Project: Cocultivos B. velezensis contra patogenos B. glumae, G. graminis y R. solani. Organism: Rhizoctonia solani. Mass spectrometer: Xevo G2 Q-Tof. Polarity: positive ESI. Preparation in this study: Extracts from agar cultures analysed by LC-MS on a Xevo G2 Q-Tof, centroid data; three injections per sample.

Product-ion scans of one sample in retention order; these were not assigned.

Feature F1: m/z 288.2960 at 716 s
288.2952; 334 / 272.3006; 52 / 270.2823; 254 / 262.0198; 56 / 255.9386; 56
252.9485; 101 / 250.9732; 82 / 248.9983; 88 / 248.9857; 54 / 226.2560; 58
225.0171; 54 / 222.9521; 222 / 217.1010; 52 / 210.9939; 67 / 207.0227; 136
206.0225; 189 / 205.0128; 58 / 203.0039; 69 / 197.1244; 56 / 192.9851; 86
178.9644; 110 / 176.9885; 84 / 169.0589; 78 / 162.9720; 323 / 158.1129; 120
157.0921; 67 / 144.0872; 56 / 124.1178; 142 / 107.0889; 69 / 106.0884; 1000
102.0912; 82 / 88.0851; 108 / 88.0777; 402 / 87.0453; 56 / 86.0620; 92
70.0699; 619

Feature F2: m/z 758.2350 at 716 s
671.5365; 23 / 417.0438; 11 / 416.0473; 28 / 415.0457; 100 / 400.9963; 17
359.0382; 16 / 356.0766; 23 / 355.0777; 82 / 343.0247; 53 / 342.0266; 117
341.0260; 519 / 328.9716; 18 / 327.9741; 49 / 326.9742; 260 / 325.9943; 10
324.9952; 62 / 299.0677; 38 / 283.0557; 82 / 282.0589; 224 / 281.0583; 1000
268.9853; 32 / 268.0056; 20 / 267.0065; 117 / 265.0262; 45 / 225.0486; 35
223.0854; 16 / 222.0914; 39 / 221.0907; 327 / 209.0192; 35 / 208.0396; 22
207.0383; 161 / 150.0509; 16 / 149.0502; 223 / 148.0720; 32 / 147.0701; 346
73.0504; 72

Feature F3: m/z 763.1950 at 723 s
763.1909; 1000 / 502.4182; 59 / 501.4080; 12 / 500.4038; 44 / 498.3919; 34
484.4069; 19 / 482.3957; 14 / 481.3777; 9 / 480.3770; 23 / 344.0266; 22
343.0219; 40 / 342.0292; 18 / 341.0261; 9 / 328.9788; 18 / 326.9765; 12
285.0562; 17 / 284.0567; 19 / 283.0559; 80 / 282.0618; 26 / 281.0569; 42
269.0060; 22 / 267.0065; 11 / 237.1583; 18 / 236.1553; 198 / 223.0868; 29
222.0920; 13 / 221.0933; 19 / 207.0349; 10 / 151.0481; 22 / 150.0513; 9
149.0708; 17 / 149.0489; 23 / 148.0730; 19 / 147.0713; 43 / 144.1063; 16
73.0502; 19

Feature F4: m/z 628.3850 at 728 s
628.3870; 494 / 518.2666; 20 / 517.2647; 179 / 516.2607; 599 / 406.1395; 24
405.1354; 200 / 404.1321; 1000 / 248.1722; 51 / 137.0460; 24 / 136.0437; 542
135.0674; 13 / 134.0641; 249

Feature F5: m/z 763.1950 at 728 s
763.1921; 1000 / 502.4212; 39 / 500.4071; 22 / 499.3882; 8 / 498.3927; 23
484.4097; 9 / 480.3803; 12 / 417.0469; 8 / 345.0235; 13 / 344.0206; 21
343.0236; 46 / 342.0290; 13 / 341.0258; 15 / 329.9735; 9 / 328.9735; 15
326.9769; 14 / 285.0555; 16 / 284.0540; 30 / 283.0563; 73 / 282.0591; 37
281.0591; 47 / 237.1569; 9 / 236.1558; 128 / 224.0851; 7 / 223.0875; 24
222.0929; 14 / 221.0908; 21 / 209.0359; 8 / 207.0386; 11 / 151.0474; 10
149.0704; 21 / 149.0508; 16 / 148.0720; 18 / 147.0698; 40 / 144.1053; 14
73.0506; 21

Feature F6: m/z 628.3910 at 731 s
628.3879; 483 / 518.2683; 21 / 517.2633; 185 / 516.2598; 607 / 406.1400; 15
405.1365; 192 / 404.1333; 1000 / 355.0757; 12 / 281.0558; 15 / 267.0050; 15
248.1720; 42 / 207.0392; 12 / 137.0474; 26 / 136.0437; 530 / 135.0685; 14
134.0646; 278

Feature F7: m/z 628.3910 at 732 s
628.3879; 504 / 518.2670; 26 / 517.2644; 181 / 516.2606; 619 / 406.1399; 18
405.1357; 232 / 404.1330; 1000 / 355.0810; 27 / 341.0273; 11 / 282.0593; 11
281.0585; 48 / 268.9917; 16 / 267.0073; 42 / 248.1705; 46 / 225.0470; 11
223.0702; 13 / 207.0381; 30 / 137.0488; 24 / 136.0439; 559 / 135.0675; 18
134.0645; 260

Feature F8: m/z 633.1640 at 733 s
633.1644; 1000

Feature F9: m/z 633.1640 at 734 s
633.1633; 1000 / 352.3163; 7

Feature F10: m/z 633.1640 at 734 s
633.1633; 1000 / 280.1153; 5 / 174.1301; 7

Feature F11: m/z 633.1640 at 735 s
633.1649; 1000 / 530.9297; 7 / 352.3318; 7 / 174.1320; 7 / 159.1193; 6
133.1049; 5

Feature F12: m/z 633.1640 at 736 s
633.1616; 1000 / 613.4979; 21 / 599.4460; 8 / 536.3520; 8 / 529.4022; 20
487.2959; 17 / 487.2725; 11 / 476.4494; 8 / 413.1948; 7 / 407.1351; 9
397.2349; 8 / 365.2578; 9 / 353.3284; 16 / 352.3243; 26 / 327.1880; 6
321.2454; 6 / 320.9388; 9 / 319.2342; 6 / 305.0725; 6 / 304.2372; 6
283.2584; 10 / 283.0593; 10 / 281.0737; 23 / 251.1403; 7 / 232.0493; 7
215.1656; 6 / 194.1518; 6 / 180.9949; 7 / 177.0724; 7 / 174.1339; 11
169.0547; 15 / 137.0630; 6 / 135.1216; 8 / 131.0914; 7 / 121.1010; 7
95.0912; 9

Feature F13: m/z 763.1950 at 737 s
763.1918; 1000 / 502.4244; 30 / 500.4100; 19 / 498.3874; 18 / 482.3956; 7
480.3739; 8 / 345.0194; 9 / 344.0257; 16 / 343.0231; 37 / 342.0244; 12
341.0252; 20 / 330.9765; 9 / 329.9705; 8 / 328.9699; 24 / 326.9793; 10
285.0515; 15 / 284.0555; 30 / 283.0566; 73 / 282.0588; 37 / 281.0596; 34
268.9998; 10 / 267.0172; 7 / 236.1551; 87 / 224.0878; 8 / 223.0863; 21
222.0911; 12 / 221.0910; 17 / 209.0340; 11 / 207.0360; 14 / 151.0468; 13
150.0519; 10 / 149.0680; 13 / 149.0509; 14 / 148.0706; 13 / 147.0697; 39
73.0498; 8

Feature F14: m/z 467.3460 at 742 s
467.3442; 1000 / 324.2326; 23 / 323.2271; 151 / 174.1295; 11

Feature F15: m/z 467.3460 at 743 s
467.3441; 1000 / 324.2289; 25 / 323.2274; 199 / 265.1839; 5

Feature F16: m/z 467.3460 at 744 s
467.3440; 1000 / 324.2407; 5 / 324.2233; 20 / 323.2261; 198 / 174.1360; 5

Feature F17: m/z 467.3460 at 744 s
467.3449; 1000 / 324.2308; 28 / 323.2264; 176 / 232.0078; 5 / 174.1238; 6

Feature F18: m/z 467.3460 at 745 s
467.3446; 1000 / 325.2369; 7 / 324.2311; 30 / 323.2270; 148 / 321.9875; 6
302.0470; 5 / 275.0146; 5 / 185.1648; 6 / 149.0316; 6

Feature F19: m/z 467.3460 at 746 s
467.3440; 1000 / 439.0220; 7 / 411.6802; 6 / 385.1834; 5 / 371.2420; 5
324.2297; 18 / 323.2259; 162 / 300.0417; 6 / 281.1760; 8 / 265.1739; 6
149.0293; 14 / 102.0896; 12 / 92.9853; 8 / 88.0738; 7

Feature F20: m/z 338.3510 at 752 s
338.3535; 11 / 258.2764; 23 / 257.2754; 165 / 256.3014; 11 / 256.2694; 1000
172.1708; 11 / 130.1254; 10 / 121.1070; 10 / 116.1102; 50 / 107.0898; 15
103.1013; 11 / 102.0948; 118 / 100.0790; 16 / 97.1040; 12 / 97.0674; 13
95.0906; 11 / 93.0742; 27 / 88.0791; 161 / 83.0890; 36 / 81.0735; 20
79.0595; 11 / 74.0652; 15 / 69.0714; 12

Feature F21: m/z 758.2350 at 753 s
671.5339; 18 / 429.1008; 19 / 416.0451; 31 / 415.0451; 107 / 400.9950; 27
359.0376; 20 / 356.0775; 20 / 355.0779; 86 / 343.0231; 64 / 342.0265; 144
341.0257; 538 / 328.9735; 21 / 327.9736; 52 / 326.9739; 289 / 325.9925; 18
324.9934; 69 / 299.0693; 59 / 283.0556; 91 / 282.0587; 248 / 281.0581; 1000
268.9887; 33 / 268.0051; 22 / 267.0062; 136 / 265.0258; 55 / 225.0492; 38
223.0884; 18 / 222.0912; 48 / 221.0905; 339 / 209.0197; 43 / 208.0376; 20
207.0380; 194 / 150.0499; 24 / 149.0498; 236 / 148.0708; 34 / 147.0702; 369
73.0503; 70

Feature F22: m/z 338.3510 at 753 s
338.3505; 14 / 258.2818; 11 / 257.2738; 156 / 256.2701; 1000 / 116.1119; 23
102.0954; 86 / 100.0781; 16 / 97.1034; 15 / 95.0885; 17 / 88.0793; 129
83.0891; 35 / 81.0737; 16 / 74.0634; 14

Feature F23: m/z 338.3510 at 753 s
258.2775; 18 / 257.2727; 166 / 256.2700; 1000 / 130.1300; 13 / 116.1107; 31
107.0897; 11 / 102.0947; 98 / 100.0791; 16 / 97.1028; 16 / 97.0698; 12
95.0904; 16 / 93.0748; 11 / 88.0799; 119 / 83.0888; 24 / 81.0733; 18
79.0592; 11 / 74.0634; 13 / 69.0742; 18

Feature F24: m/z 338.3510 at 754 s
258.2744; 12 / 257.2731; 151 / 256.2703; 1000 / 172.1762; 14 / 135.1214; 16
116.1121; 17 / 111.0845; 11 / 102.0955; 78 / 100.0814; 11 / 97.1005; 13
97.0697; 12 / 95.0880; 22 / 93.0720; 14 / 88.0799; 140 / 83.0890; 36
79.0584; 17 / 74.0641; 19 / 69.0743; 12 / 67.0567; 12

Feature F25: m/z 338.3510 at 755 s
257.2737; 151 / 256.2705; 1000 / 135.1207; 15 / 130.1269; 20 / 116.1123; 19
107.0890; 17 / 102.0951; 86 / 100.0784; 11 / 97.1045; 30 / 97.0682; 24
95.0895; 34 / 93.0731; 37 / 88.0792; 153 / 83.0896; 37 / 81.0731; 17
74.0637; 19 / 69.0738; 11

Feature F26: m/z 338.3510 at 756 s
258.2778; 14 / 257.2701; 126 / 256.2704; 1000 / 248.9906; 17 / 149.1340; 11
147.1179; 32 / 145.1034; 11 / 135.1227; 36 / 130.1295; 30 / 125.1362; 11
125.0995; 15 / 116.1111; 29 / 111.0874; 19 / 109.1063; 27 / 109.0686; 12
108.0949; 16 / 107.0870; 36 / 105.0722; 22 / 102.0944; 68 / 97.1046; 55
97.0701; 20 / 95.0896; 66 / 93.0730; 54 / 91.0588; 17 / 89.0825; 12
88.0799; 150 / 86.0618; 19 / 85.1025; 26 / 83.0898; 72 / 81.0732; 26
79.0587; 56 / 77.0413; 15 / 74.0623; 11 / 71.0880; 38 / 69.0726; 41
67.0560; 25

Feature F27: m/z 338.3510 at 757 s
257.2724; 118 / 256.2693; 1000 / 248.9939; 50 / 136.1211; 31 / 135.1175; 57
133.1032; 33 / 123.1209; 43 / 123.0877; 23 / 122.1093; 32 / 121.1061; 105
114.0959; 56 / 111.1226; 29 / 111.0862; 63 / 109.1057; 43 / 108.0911; 24
107.0925; 44 / 105.0748; 22 / 102.0960; 128 / 97.1049; 99 / 97.0671; 100
95.0882; 193 / 93.0736; 132 / 92.0592; 23 / 91.0563; 36 / 88.0784; 97
83.0896; 125 / 83.0489; 55 / 82.0770; 25 / 81.0717; 55 / 80.0583; 21
79.0583; 68 / 77.0420; 23 / 74.0655; 47 / 72.0394; 24 / 69.0737; 65
67.0587; 36

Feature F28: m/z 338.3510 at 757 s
325.1765; 47 / 290.6898; 34 / 265.0229; 49 / 258.2631; 28 / 257.2722; 140
256.2702; 1000 / 248.9908; 32 / 165.1570; 39 / 135.1224; 95 / 133.1043; 41
130.1260; 30 / 129.0782; 26 / 123.1181; 23 / 121.1048; 51 / 114.0941; 55
111.0827; 42 / 109.1059; 27 / 107.0942; 34 / 102.0947; 79 / 100.0796; 120
97.1042; 79 / 97.0697; 105 / 96.0945; 44 / 95.0899; 293 / 93.0737; 169
91.0578; 74 / 88.0780; 128 / 84.0840; 42 / 83.0896; 167 / 83.0525; 32
81.0740; 109 / 79.0590; 83 / 74.0647; 46 / 72.0787; 31 / 69.0739; 85
67.0567; 44

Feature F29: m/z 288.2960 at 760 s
288.2957; 612 / 271.2948; 44 / 270.2829; 172 / 269.1650; 39 / 260.0912; 55
258.1608; 39 / 255.1964; 61 / 250.9841; 72 / 250.9666; 133 / 248.9902; 137
247.0130; 51 / 246.1447; 99 / 227.9248; 40 / 226.8997; 40 / 222.9443; 57
214.7523; 53 / 210.1236; 43 / 205.0190; 60 / 204.0006; 93 / 198.1350; 100
192.9815; 59 / 187.1097; 48 / 168.0750; 44 / 165.0785; 43 / 162.0369; 147
149.0314; 175 / 148.0214; 188 / 143.0783; 85 / 133.0160; 64 / 108.0109; 46
106.0895; 1000 / 102.0937; 254 / 88.0797; 728 / 80.0270; 65 / 79.0573; 46
70.0690; 584

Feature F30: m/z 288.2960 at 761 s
271.2953; 87 / 270.2938; 85 / 266.9988; 105 / 258.1209; 37 / 250.9901; 96
249.9971; 54 / 248.9898; 199 / 239.1188; 42 / 226.2612; 57 / 224.2475; 33
222.9432; 51 / 221.1030; 29 / 218.1049; 47 / 214.1571; 33 / 212.9851; 29
205.0229; 126 / 203.0059; 79 / 201.0634; 50 / 192.9889; 46 / 191.1214; 165
190.9784; 69 / 180.0051; 148 / 157.0957; 84 / 151.0706; 28 / 149.0352; 107
133.0191; 50 / 132.0856; 35 / 131.0842; 33 / 119.0081; 30 / 107.9923; 48
106.0897; 533 / 102.0936; 228 / 88.0795; 1000 / 71.0710; 51 / 70.0688; 592
67.0365; 28

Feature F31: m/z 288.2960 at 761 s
288.2949; 667 / 270.2822; 247 / 266.9981; 94 / 262.0478; 48 / 250.9891; 85
250.9760; 93 / 248.9924; 241 / 244.2683; 70 / 231.1113; 55 / 227.2018; 48
206.0274; 56 / 206.0146; 56 / 205.0212; 52 / 203.9952; 114 / 202.9975; 70
192.9887; 80 / 179.0054; 69 / 162.0418; 111 / 158.1036; 125 / 157.0909; 52
151.1286; 61 / 149.0326; 103 / 148.0991; 55 / 142.0708; 56 / 141.0757; 52
117.0588; 80 / 108.0742; 64 / 107.0935; 106 / 106.1209; 80 / 106.0909; 818
102.0961; 106 / 91.0511; 67 / 88.0791; 1000 / 79.0558; 47 / 71.0927; 92
70.0644; 369

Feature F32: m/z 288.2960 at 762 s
271.2859; 157 / 271.1834; 62 / 270.2913; 134 / 264.2372; 92 / 262.7483; 49
261.1457; 169 / 250.9670; 39 / 248.9959; 135 / 222.9421; 76 / 218.1081; 67
205.0305; 104 / 203.0050; 207 / 192.9830; 65 / 186.1001; 40 / 174.1393; 78
162.0413; 37 / 149.0844; 64 / 149.0257; 57 / 145.1130; 40 / 134.9975; 53
133.0177; 73 / 130.0811; 46 / 124.0955; 42 / 106.0888; 576 / 105.0750; 75
102.0922; 234 / 91.0598; 79 / 90.0521; 44 / 88.0791; 1000 / 85.1003; 114
77.0417; 49 / 72.0901; 51 / 71.0968; 79 / 71.0700; 97 / 70.0689; 423
68.0524; 50

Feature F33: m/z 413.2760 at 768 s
385.1060; 61 / 366.2124; 41 / 341.3874; 66 / 330.2252; 62 / 327.9719; 163
326.9709; 265 / 324.1204; 42 / 315.2107; 41 / 302.2281; 52 / 302.1523; 252
301.1484; 1000 / 242.0584; 129 / 236.0404; 53 / 228.0837; 52 / 224.1411; 47
215.0100; 43 / 212.2474; 42 / 212.1598; 39 / 189.0219; 964 / 184.1278; 44
179.1279; 48 / 174.1374; 41 / 171.0380; 39 / 171.0132; 400 / 159.1197; 85
143.1095; 43 / 132.0851; 61 / 117.0600; 42 / 116.0572; 594 / 114.0849; 48
105.0753; 100 / 93.0714; 65 / 88.0227; 57 / 81.0750; 60 / 74.0491; 60
59.9931; 47

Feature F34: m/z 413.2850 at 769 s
413.2797; 501 / 406.2652; 28 / 367.3246; 24 / 357.2355; 40 / 355.2059; 29
347.2108; 28 / 336.7071; 24 / 302.1549; 138 / 301.1498; 747 / 272.7011; 96
230.2548; 131 / 226.0197; 26 / 220.9607; 36 / 214.1552; 35 / 206.0891; 50
192.8227; 29 / 189.0223; 1000 / 175.1333; 36 / 174.1282; 27 / 172.1137; 42
172.0127; 50 / 171.0100; 333 / 170.1050; 37 / 159.1029; 25 / 155.0293; 33
149.1344; 30 / 147.1129; 35 / 143.0864; 51 / 138.0271; 31 / 135.0753; 44
125.0607; 29 / 125.0064; 30 / 116.0547; 118 / 97.0697; 47 / 73.0523; 51
71.0829; 48

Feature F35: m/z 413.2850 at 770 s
413.2801; 336 / 399.0072; 37 / 397.2664; 52 / 395.0894; 37 / 386.1682; 36
361.1969; 60 / 345.2420; 36 / 326.9746; 264 / 325.1449; 38 / 313.3112; 43
303.1487; 58 / 302.1493; 63 / 301.1483; 1000 / 281.7092; 40 / 269.0240; 45
268.9773; 94 / 268.0009; 42 / 267.0031; 120 / 256.9320; 59 / 250.9855; 79
250.9732; 66 / 212.2437; 60 / 196.1188; 41 / 189.0241; 858 / 186.1288; 105
172.1190; 188 / 171.0135; 348 / 161.1371; 59 / 155.0452; 43 / 144.0842; 74
137.0924; 43 / 135.1199; 38 / 116.0586; 360 / 85.0285; 52 / 75.0516; 41
73.0530; 205

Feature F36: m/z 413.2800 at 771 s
404.2179; 55 / 400.3016; 57 / 399.3153; 55 / 382.2379; 75 / 357.2279; 73
348.1824; 86 / 333.2347; 118 / 332.2165; 163 / 328.9800; 114 / 328.1906; 83
327.9616; 124 / 326.9735; 320 / 326.1671; 73 / 324.1987; 155 / 314.9342; 75
302.1433; 88 / 301.1483; 860 / 264.1481; 86 / 252.9766; 145 / 250.9753; 59
224.1556; 86 / 222.9413; 67 / 222.1368; 118 / 200.1492; 77 / 200.1094; 53
192.0628; 55 / 189.0462; 92 / 189.0196; 1000 / 186.1249; 90 / 171.0154; 57
138.9712; 73 / 134.0620; 61 / 133.1011; 63 / 116.0578; 316 / 116.0423; 94
91.0618; 153

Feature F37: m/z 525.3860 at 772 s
525.3870; 1000 / 382.2746; 61 / 381.2698; 317 / 341.2377; 8 / 339.2223; 10
324.2322; 10 / 323.2269; 55

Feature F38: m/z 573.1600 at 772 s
573.1602; 1000 / 518.3433; 7 / 410.1541; 8 / 372.2458; 8 / 343.2311; 9
270.9977; 6 / 239.0846; 24 / 237.0826; 6 / 202.1499; 6 / 200.1454; 7
158.1473; 10

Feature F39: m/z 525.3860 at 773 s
525.3865; 1000 / 382.2729; 60 / 381.2680; 321 / 341.2364; 6 / 339.2192; 8
324.2307; 7 / 323.2275; 33

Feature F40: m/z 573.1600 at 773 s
573.1592; 1000 / 364.2330; 7 / 239.0834; 5 / 210.0690; 8 / 194.1447; 8
174.1333; 11
